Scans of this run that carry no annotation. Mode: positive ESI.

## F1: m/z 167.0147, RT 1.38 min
80.937 (7)
83.058 (8)
84.959 (100)
97.005 (7)
97.991 (10)
103.052 (4)
103.995 (9)
120.078 (23)
121.074 (10)
136.991 (6)
158.915 (9)
164.985 (6)

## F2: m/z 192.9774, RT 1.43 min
77.038 (10)
79.052 (10)
84.959 (14)
89.937 (11)
90.948 (8)
100.975 (18)
107.049 (27)
118.997 (9)
133.066 (14)
134.942 (9)
135.043 (100)
138.949 (9)
144.962 (12)
146.977 (15)
147.042 (10)
161.941 (10)
164.987 (14)
165.103 (9)
166.103 (9)
170.961 (11)
183.038 (10)
190.136 (10)

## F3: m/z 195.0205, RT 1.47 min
80.058 (10)
83.939 (11)
95.060 (5)
107.054 (9)
107.959 (8)
108.054 (9)
112.991 (7)
130.966 (6)
130.998 (8)
132.047 (7)
135.044 (100)
153.005 (7)
154.932 (7)
164.989 (16)
172.987 (10)
182.998 (9)
190.966 (8)

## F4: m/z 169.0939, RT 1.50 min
76.928 (9)
84.958 (100)
88.952 (21)
109.064 (8)
111.082 (12)
116.940 (10)
121.075 (7)
130.010 (8)
133.918 (10)
134.944 (7)
153.903 (6)

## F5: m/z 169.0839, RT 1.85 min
78.999 (15)
82.979 (12)
84.960 (100)
91.055 (16)
98.059 (12)
102.970 (23)
104.053 (19)
107.934 (12)
114.856 (5)
116.965 (20)
126.062 (11)
158.996 (11)

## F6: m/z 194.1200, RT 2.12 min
84.960 (18)
86.975 (6)
97.066 (7)
107.049 (79)
107.961 (9)
108.049 (9)
113.963 (9)
120.875 (4)
129.947 (10)
131.000 (9)
133.929 (6)
134.992 (10)
135.020 (5)
135.045 (100)
140.948 (7)
141.146 (19)
145.040 (5)
157.073 (8)
164.987 (6)
172.951 (7)
186.934 (7)
192.104 (5)

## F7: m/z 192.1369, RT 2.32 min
79.058 (11)
80.947 (9)
97.993 (7)
98.060 (16)
100.968 (7)
102.949 (11)
105.042 (8)
105.069 (24)
107.050 (84)
116.989 (7)
118.943 (7)
120.031 (9)
132.971 (7)
133.072 (9)
133.962 (7)
135.044 (100)
145.038 (7)
148.942 (7)
150.090 (8)
166.949 (7)
172.949 (8)
186.938 (7)

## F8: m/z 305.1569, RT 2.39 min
84.961 (10)
121.936 (7)
126.002 (7)
136.925 (10)
167.030 (8)
170.856 (6)
189.005 (7)
197.074 (6)
204.150 (6)
212.932 (6)
215.907 (6)
217.036 (7)
221.026 (7)
234.943 (6)
237.100 (7)
246.935 (7)
250.004 (8)
251.121 (7)
256.892 (6)
264.914 (10)
279.980 (7)
305.157 (100)

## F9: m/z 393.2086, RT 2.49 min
86.096 (6)
129.103 (6)
153.073 (7)
159.092 (7)
160.920 (8)
201.006 (6)
238.067 (7)
244.846 (7)
250.974 (9)
257.887 (7)
274.922 (6)
285.088 (6)
285.117 (8)
285.869 (7)
288.989 (8)
306.309 (10)
306.897 (8)
316.877 (9)
331.947 (7)
332.969 (7)
376.153 (9)
393.208 (100)

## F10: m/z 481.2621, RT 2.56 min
131.004 (8)
165.110 (8)
197.063 (8)
214.915 (9)
225.142 (9)
260.992 (8)
266.943 (11)
289.008 (7)
312.910 (9)
313.904 (9)
314.989 (9)
323.357 (11)
326.983 (11)
327.840 (8)
333.831 (10)
356.909 (8)
377.726 (10)
380.964 (10)
386.802 (7)
416.018 (9)
432.082 (9)
481.261 (100)

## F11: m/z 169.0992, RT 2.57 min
77.039 (7)
78.998 (7)
81.067 (8)
82.981 (8)
84.960 (100)
98.977 (12)
99.019 (4)
102.971 (7)
109.068 (5)
121.008 (5)
121.083 (6)
124.954 (5)
125.054 (6)
146.049 (7)
150.095 (7)
155.999 (8)
163.078 (11)

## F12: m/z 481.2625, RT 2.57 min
120.086 (8)
177.034 (11)
197.101 (9)
207.039 (6)
207.076 (10)
248.966 (7)
279.115 (7)
284.886 (8)
290.922 (8)
292.937 (9)
302.851 (8)
320.944 (9)
324.810 (7)
325.047 (8)
329.043 (9)
335.022 (7)
335.872 (11)
352.865 (8)
353.008 (7)
388.841 (8)
478.259 (7)
481.258 (100)

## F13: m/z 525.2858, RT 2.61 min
110.073 (11)
125.035 (10)
129.099 (9)
167.020 (9)
205.013 (9)
207.962 (9)
274.916 (9)
289.937 (9)
303.971 (11)
316.847 (9)
324.893 (9)
336.913 (10)
350.961 (13)
353.989 (10)
370.899 (9)
371.434 (12)
379.894 (12)
391.828 (10)
397.925 (11)
432.970 (9)
444.878 (9)
525.289 (100)

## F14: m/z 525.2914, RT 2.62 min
104.053 (10)
134.934 (8)
136.919 (8)
170.899 (9)
178.001 (11)
206.928 (11)
214.128 (12)
272.928 (9)
280.902 (9)
324.059 (10)
335.784 (12)
350.364 (9)
351.169 (10)
360.930 (9)
364.860 (9)
384.890 (10)
417.880 (8)
419.668 (12)
441.943 (13)
469.201 (10)
481.001 (9)
525.293 (100)

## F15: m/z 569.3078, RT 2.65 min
95.085 (10)
137.108 (8)
155.088 (8)
162.920 (9)
210.952 (7)
228.098 (7)
256.125 (7)
262.954 (8)
266.167 (7)
293.266 (9)
305.963 (11)
350.893 (11)
376.192 (7)
409.016 (10)
422.952 (11)
437.972 (12)
446.901 (12)
454.369 (7)
475.031 (10)
475.156 (9)
483.202 (10)
569.312 (100)

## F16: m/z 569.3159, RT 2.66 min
84.081 (20)
182.086 (11)
209.931 (10)
221.032 (11)
245.044 (8)
256.061 (9)
281.823 (10)
306.960 (16)
312.943 (9)
339.000 (8)
349.903 (10)
358.930 (10)
376.116 (11)
416.416 (9)
418.060 (9)
421.724 (12)
444.885 (8)
452.920 (8)
473.823 (8)
490.007 (10)
507.176 (11)
569.317 (100)

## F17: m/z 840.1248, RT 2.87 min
86.098 (17)
113.070 (18)
120.079 (18)
171.073 (35)
173.090 (12)
185.097 (12)
199.108 (12)
219.098 (100)
220.101 (16)
272.163 (14)
296.990 (12)
471.125 (12)
493.738 (13)
566.241 (13)
626.753 (14)
634.064 (14)
644.009 (12)
658.321 (12)
661.196 (15)
661.811 (13)
724.912 (17)
761.815 (12)

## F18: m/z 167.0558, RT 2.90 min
75.025 (4)
76.023 (4)
81.069 (4)
84.080 (5)
84.959 (100)
102.972 (7)
103.052 (5)
104.982 (7)
105.073 (8)
111.999 (7)
120.081 (14)
124.089 (7)
132.006 (6)
132.963 (4)
133.020 (6)
134.022 (5)
136.078 (5)
148.089 (4)
151.026 (16)
163.016 (4)

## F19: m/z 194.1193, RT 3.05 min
90.903 (5)
95.027 (11)
107.049 (100)
113.965 (6)
116.935 (7)
117.965 (7)
126.075 (7)
130.062 (6)
133.915 (6)
135.044 (100)
136.050 (10)
141.098 (8)
146.974 (7)
159.082 (7)
192.117 (8)
194.117 (12)

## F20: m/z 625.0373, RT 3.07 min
477.989 (4)
540.004 (14)
558.014 (5)
622.028 (100)
623.031 (17)

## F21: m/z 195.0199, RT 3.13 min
93.984 (8)
94.981 (6)
96.048 (5)
98.058 (9)
99.890 (3)
103.056 (5)
105.042 (5)
107.049 (45)
118.942 (4)
120.995 (7)
122.016 (6)
130.005 (5)
131.001 (6)
135.043 (100)
135.090 (4)
136.048 (11)
136.936 (5)
149.109 (6)
161.014 (6)
172.950 (6)
179.008 (8)

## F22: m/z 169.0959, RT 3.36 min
77.999 (7)
84.960 (100)
86.019 (8)
88.952 (5)
96.938 (10)
110.033 (4)
128.949 (8)
143.998 (18)
151.023 (9)
158.972 (6)
167.024 (7)

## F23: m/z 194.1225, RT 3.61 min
91.054 (9)
97.965 (5)
98.064 (8)
107.048 (67)
113.939 (6)
121.001 (21)
128.038 (12)
130.999 (12)
132.922 (8)
134.014 (8)
135.043 (100)
136.048 (32)
136.104 (13)
136.934 (8)
148.075 (12)
150.940 (7)
163.040 (7)
168.909 (8)
170.910 (12)
171.032 (8)
180.925 (9)

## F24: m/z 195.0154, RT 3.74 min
79.056 (7)
88.971 (9)
93.009 (9)
98.059 (6)
107.050 (48)
108.051 (9)
124.114 (7)
135.044 (100)
158.924 (7)
169.069 (5)
169.944 (6)
176.962 (7)
193.160 (8)

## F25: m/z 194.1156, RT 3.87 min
84.959 (5)
106.954 (8)
107.049 (54)
108.960 (11)
118.910 (6)
118.960 (7)
123.009 (9)
127.008 (6)
130.999 (6)
133.065 (9)
135.043 (100)
136.048 (25)
136.087 (8)
149.016 (7)
154.075 (7)
169.944 (7)
170.005 (7)
170.976 (6)
194.118 (6)

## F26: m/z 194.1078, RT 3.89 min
84.961 (5)
107.047 (31)
134.968 (6)
135.044 (100)
136.046 (12)
149.016 (9)
150.102 (4)
168.029 (7)
178.078 (6)
188.017 (6)

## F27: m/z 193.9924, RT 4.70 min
84.956 (6)
98.061 (11)
107.049 (32)
113.942 (5)
135.044 (100)
136.045 (17)
155.077 (5)
155.901 (8)
159.966 (4)
161.058 (6)

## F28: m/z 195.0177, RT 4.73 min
84.959 (5)
85.017 (6)
96.071 (6)
98.059 (5)
105.071 (5)
107.050 (66)
108.052 (12)
123.091 (9)
126.079 (5)
127.088 (7)
134.941 (8)
135.043 (100)
136.041 (6)
140.988 (9)
141.137 (6)
144.956 (5)
149.053 (6)
154.068 (7)
161.958 (7)
174.971 (9)
188.921 (6)
192.913 (8)

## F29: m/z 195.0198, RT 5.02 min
85.945 (7)
90.943 (7)
98.985 (11)
107.049 (45)
113.941 (7)
125.059 (10)
130.931 (5)
135.044 (100)
135.090 (7)
135.945 (7)
136.046 (11)
140.951 (10)
144.995 (8)
147.062 (10)
149.010 (9)
167.021 (9)
169.957 (9)

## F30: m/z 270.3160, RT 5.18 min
80.949 (9)
84.960 (5)
102.125 (8)
119.088 (7)
122.950 (8)
123.079 (6)
128.078 (7)
131.000 (12)
132.930 (7)
158.923 (8)
182.087 (6)
184.202 (9)
186.197 (6)
186.224 (81)
188.922 (5)
217.056 (8)
225.048 (7)
228.089 (10)
230.952 (8)
239.072 (7)
254.244 (7)
270.313 (100)

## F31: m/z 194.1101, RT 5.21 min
79.055 (8)
81.067 (6)
97.994 (8)
98.058 (5)
100.029 (9)
107.049 (66)
108.053 (6)
111.985 (6)
116.986 (7)
117.938 (7)
131.087 (5)
133.097 (11)
135.042 (100)
149.106 (6)
150.936 (5)
159.974 (6)
194.109 (5)

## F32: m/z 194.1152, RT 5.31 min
77.878 (5)
81.033 (7)
95.059 (7)
107.048 (62)
107.085 (6)
108.053 (11)
121.075 (5)
133.982 (7)
134.940 (5)
135.043 (100)
137.061 (6)
139.038 (5)
143.989 (7)
150.107 (5)
151.048 (7)
152.936 (5)
157.983 (9)
169.139 (6)
170.950 (6)
192.117 (7)
194.118 (10)

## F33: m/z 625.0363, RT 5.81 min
455.988 (3)
475.991 (3)
477.994 (7)
540.007 (14)
558.016 (6)
622.031 (100)
623.033 (19)

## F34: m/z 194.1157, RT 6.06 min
98.992 (11)
104.989 (6)
107.048 (73)
108.053 (6)
108.089 (10)
109.056 (8)
110.063 (5)
126.003 (7)
135.043 (100)
135.091 (5)
136.048 (14)
148.971 (5)
167.053 (6)

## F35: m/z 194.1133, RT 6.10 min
105.043 (8)
107.049 (45)
108.051 (7)
135.045 (100)
135.102 (4)
136.048 (11)
144.023 (7)
171.041 (6)
181.085 (7)
194.117 (19)

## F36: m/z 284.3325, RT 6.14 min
84.959 (9)
123.116 (5)
139.004 (7)
149.134 (12)
158.966 (9)
176.892 (8)
221.095 (8)
282.280 (5)
284.333 (100)

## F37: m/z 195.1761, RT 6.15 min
106.062 (8)
107.048 (71)
108.050 (5)
109.065 (14)
112.954 (9)
125.068 (9)
134.099 (10)
135.043 (100)
136.047 (35)
149.105 (8)

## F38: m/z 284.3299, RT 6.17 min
80.948 (4)
85.104 (8)
97.071 (8)
97.099 (6)
109.099 (6)
137.124 (5)
139.006 (5)
143.909 (4)
164.917 (4)
189.035 (4)
243.138 (15)
243.904 (5)
249.087 (4)
260.909 (7)
260.931 (5)
267.995 (8)
268.298 (4)
284.334 (100)

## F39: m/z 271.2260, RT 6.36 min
95.084 (20)
121.096 (23)
161.129 (26)
179.071 (20)
184.205 (23)
186.222 (100)
187.224 (14)
199.146 (22)
230.144 (17)
253.125 (20)
254.245 (17)
271.229 (26)

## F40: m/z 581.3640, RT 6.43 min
90.978 (5)
132.986 (4)
184.890 (5)
194.056 (6)
197.013 (6)
223.155 (7)
258.976 (5)
264.926 (5)
275.157 (6)
287.125 (4)
294.871 (5)
317.208 (5)
328.932 (5)
337.194 (6)
361.239 (5)
375.194 (7)
380.041 (5)
425.142 (8)
448.102 (8)
581.365 (100)

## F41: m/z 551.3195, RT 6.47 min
153.132 (5)
186.915 (5)
202.959 (4)
226.945 (10)
229.047 (6)
284.288 (8)
303.131 (6)
371.805 (4)
411.172 (5)
424.443 (5)
431.241 (5)
439.028 (7)
481.149 (6)
485.927 (6)
492.077 (5)
543.905 (4)
549.331 (6)
551.315 (100)

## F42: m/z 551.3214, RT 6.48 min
140.066 (4)
140.955 (4)
163.072 (6)
245.012 (5)
256.261 (5)
280.913 (10)
308.902 (5)
352.918 (6)
370.764 (4)
371.900 (5)
405.001 (3)
416.839 (6)
418.209 (8)
434.974 (4)
448.284 (7)
448.779 (4)
481.272 (8)
518.271 (5)
531.239 (6)
548.066 (10)
551.318 (100)

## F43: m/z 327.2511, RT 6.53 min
145.096 (6)
149.130 (7)
163.145 (6)
210.960 (7)
216.877 (10)
249.989 (7)
252.081 (10)
267.125 (9)
327.250 (100)

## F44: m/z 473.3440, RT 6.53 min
104.045 (3)
121.061 (4)
141.068 (3)
200.951 (8)
241.019 (3)
293.064 (3)
415.305 (3)
416.306 (3)
417.308 (2)
459.243 (3)
470.230 (2)
471.289 (3)
471.330 (5)
473.345 (100)

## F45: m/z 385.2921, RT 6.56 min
149.041 (2)
207.031 (3)
223.062 (6)
225.042 (21)
226.047 (2)
227.022 (1)
251.275 (1)
266.994 (1)
270.067 (1)
281.051 (3)
282.058 (2)
283.032 (6)
299.064 (13)
303.020 (1)
315.187 (1)
323.235 (2)
347.295 (1)
385.292 (100)

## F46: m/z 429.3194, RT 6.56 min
90.976 (15)
118.998 (1)
151.022 (2)
158.965 (7)
182.904 (2)
184.884 (4)
226.108 (2)
226.952 (5)
253.085 (2)
311.301 (3)
319.086 (2)
324.330 (3)
326.173 (2)
380.435 (2)
409.167 (1)
427.298 (1)
429.319 (100)

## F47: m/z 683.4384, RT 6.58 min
90.974 (9)
133.978 (9)
158.963 (17)
177.086 (9)
191.033 (7)
276.950 (9)
280.904 (8)
345.237 (6)
355.259 (4)
356.267 (7)
366.820 (7)
368.947 (7)
375.907 (7)
391.213 (7)
437.196 (9)
539.752 (7)
571.365 (6)
607.157 (5)
655.450 (11)
683.436 (100)

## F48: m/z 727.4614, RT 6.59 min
90.975 (13)
148.952 (9)
165.047 (8)
184.898 (8)
185.878 (9)
246.906 (7)
252.882 (15)
271.108 (7)
284.819 (10)
311.017 (10)
336.926 (7)
345.246 (9)
349.823 (8)
374.901 (8)
386.859 (8)
455.206 (14)
461.220 (9)
477.211 (8)
595.211 (11)
641.280 (7)
725.384 (10)
727.459 (100)

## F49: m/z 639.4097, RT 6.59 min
87.042 (6)
184.890 (6)
199.079 (7)
200.951 (13)
226.946 (7)
232.903 (7)
254.903 (7)
266.892 (9)
293.143 (8)
301.178 (10)
378.869 (6)
379.019 (12)
401.164 (10)
439.234 (9)
459.469 (7)
485.144 (10)
495.238 (8)
596.181 (7)
612.077 (7)
636.901 (7)
637.100 (7)
639.407 (100)

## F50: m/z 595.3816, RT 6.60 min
90.977 (6)
158.962 (11)
184.886 (44)
226.961 (13)
252.875 (12)
254.880 (7)
281.024 (11)
311.289 (8)
312.329 (14)
346.793 (4)
355.217 (8)
381.259 (7)
425.220 (8)
447.723 (5)
480.185 (6)
483.746 (4)
580.513 (7)
592.395 (8)
592.568 (8)
595.381 (100)

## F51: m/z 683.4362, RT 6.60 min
82.945 (7)
155.074 (8)
214.110 (4)
277.172 (10)
294.868 (7)
300.983 (5)
303.197 (7)
346.263 (5)
354.950 (7)
363.854 (5)
371.193 (6)
376.249 (4)
390.314 (5)
400.842 (5)
411.088 (5)
481.210 (6)
578.997 (5)
613.057 (8)
625.335 (5)
646.981 (7)
681.444 (5)
683.431 (100)

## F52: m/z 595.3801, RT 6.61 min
80.945 (10)
128.957 (8)
137.018 (8)
187.032 (8)
200.868 (9)
200.946 (25)
213.053 (8)
252.874 (14)
256.967 (13)
265.102 (8)
312.329 (10)
320.858 (9)
369.377 (9)
370.155 (8)
388.900 (10)
409.105 (14)
410.441 (11)
416.284 (12)
437.202 (8)
480.728 (8)
563.861 (10)
595.381 (100)

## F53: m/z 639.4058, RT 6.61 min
90.976 (7)
121.101 (7)
144.931 (7)
200.957 (7)
210.001 (6)
226.953 (16)
235.242 (6)
310.958 (5)
332.915 (8)
336.922 (6)
347.782 (4)
375.215 (5)
387.908 (6)
404.911 (4)
436.775 (6)
503.018 (6)
544.897 (5)
636.463 (8)
636.619 (4)
637.101 (5)
637.692 (4)
639.410 (100)

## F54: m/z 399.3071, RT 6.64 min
109.025 (6)
121.103 (9)
128.951 (7)
144.931 (9)
145.099 (9)
166.088 (11)
184.895 (9)
188.140 (7)
206.967 (6)
287.244 (5)
338.179 (10)
356.711 (6)
394.660 (4)
397.286 (22)
397.453 (8)
399.310 (100)

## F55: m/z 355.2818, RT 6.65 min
77.005 (3)
78.983 (8)
82.945 (3)
85.099 (3)
90.979 (3)
101.041 (7)
103.022 (5)
115.058 (3)
119.052 (5)
132.987 (3)
133.067 (7)
137.063 (2)
148.940 (3)
159.123 (3)
165.092 (3)
179.109 (3)
184.891 (3)
281.137 (3)
355.284 (100)

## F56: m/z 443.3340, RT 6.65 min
186.885 (1)
188.023 (1)
190.924 (2)
204.132 (1)
213.072 (1)
233.855 (1)
234.935 (2)
245.125 (2)
263.128 (1)
345.146 (2)
357.202 (2)
377.243 (2)
378.244 (1)
385.314 (2)
397.302 (1)
397.430 (1)
441.226 (1)
441.318 (4)
441.430 (1)
443.334 (100)

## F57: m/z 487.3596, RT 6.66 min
88.075 (2)
158.964 (3)
200.198 (4)
228.234 (10)
229.235 (2)
243.119 (2)
255.235 (2)
278.095 (2)
283.264 (6)
284.263 (6)
285.271 (2)
311.294 (6)
315.300 (2)
377.270 (2)
383.294 (2)
425.097 (2)
426.357 (2)
468.324 (2)
484.467 (8)
485.474 (5)
485.514 (2)
487.359 (100)

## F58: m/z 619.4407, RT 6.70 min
170.968 (5)
227.991 (5)
245.934 (6)
250.972 (4)
269.933 (6)
289.948 (7)
331.953 (8)
351.954 (7)
352.832 (4)
352.941 (4)
393.971 (13)
413.979 (9)
415.973 (10)
455.986 (12)
475.992 (13)
477.994 (9)
540.007 (53)
540.992 (4)
558.012 (19)
602.018 (4)
617.415 (4)
619.445 (100)

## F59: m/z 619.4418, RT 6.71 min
212.915 (9)
226.883 (5)
226.945 (8)
331.950 (19)
336.949 (7)
337.948 (5)
347.034 (5)
351.960 (13)
391.976 (9)
393.973 (16)
395.972 (7)
413.979 (5)
415.975 (8)
455.973 (10)
475.984 (7)
476.987 (5)
477.990 (26)
478.968 (5)
540.001 (78)
541.007 (15)
558.020 (27)
619.442 (100)

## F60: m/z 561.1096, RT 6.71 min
90.976 (25)
158.962 (18)
183.104 (6)
187.004 (10)
203.032 (9)
205.080 (8)
289.883 (7)
316.083 (8)
356.245 (12)
357.154 (7)
371.165 (9)
372.838 (9)
398.880 (6)
429.194 (7)
473.301 (6)
476.276 (5)
499.376 (8)
540.315 (8)
559.126 (5)
559.405 (8)
559.534 (6)
561.110 (100)

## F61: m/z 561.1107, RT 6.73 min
90.980 (48)
140.962 (26)
158.964 (29)
159.007 (53)
184.888 (26)
191.065 (28)
207.132 (26)
218.915 (32)
258.917 (53)
279.150 (25)
319.149 (41)
345.273 (28)
352.787 (33)
414.304 (41)
488.373 (31)
492.287 (27)
557.506 (27)
558.397 (33)
558.461 (34)
559.380 (53)
559.511 (100)
561.112 (100)

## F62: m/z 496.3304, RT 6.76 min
83.053 (8)
90.976 (16)
111.013 (6)
158.964 (37)
182.894 (5)
184.892 (7)
226.950 (100)
228.962 (10)
244.845 (10)
262.965 (7)
300.198 (7)
330.975 (8)
341.204 (4)
427.243 (5)
427.304 (6)
431.137 (4)
457.230 (6)
470.230 (6)
493.230 (8)
493.356 (6)
494.294 (6)
496.333 (70)

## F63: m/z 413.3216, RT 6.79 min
82.944 (7)
148.044 (10)
264.037 (8)
269.212 (8)
312.292 (7)
324.367 (8)
411.142 (7)
411.215 (4)
413.320 (100)

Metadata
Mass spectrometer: maXis
Sample: method: polar C18 reverse phase, positive ESI, maXis Q-ToF; run type: blank
Data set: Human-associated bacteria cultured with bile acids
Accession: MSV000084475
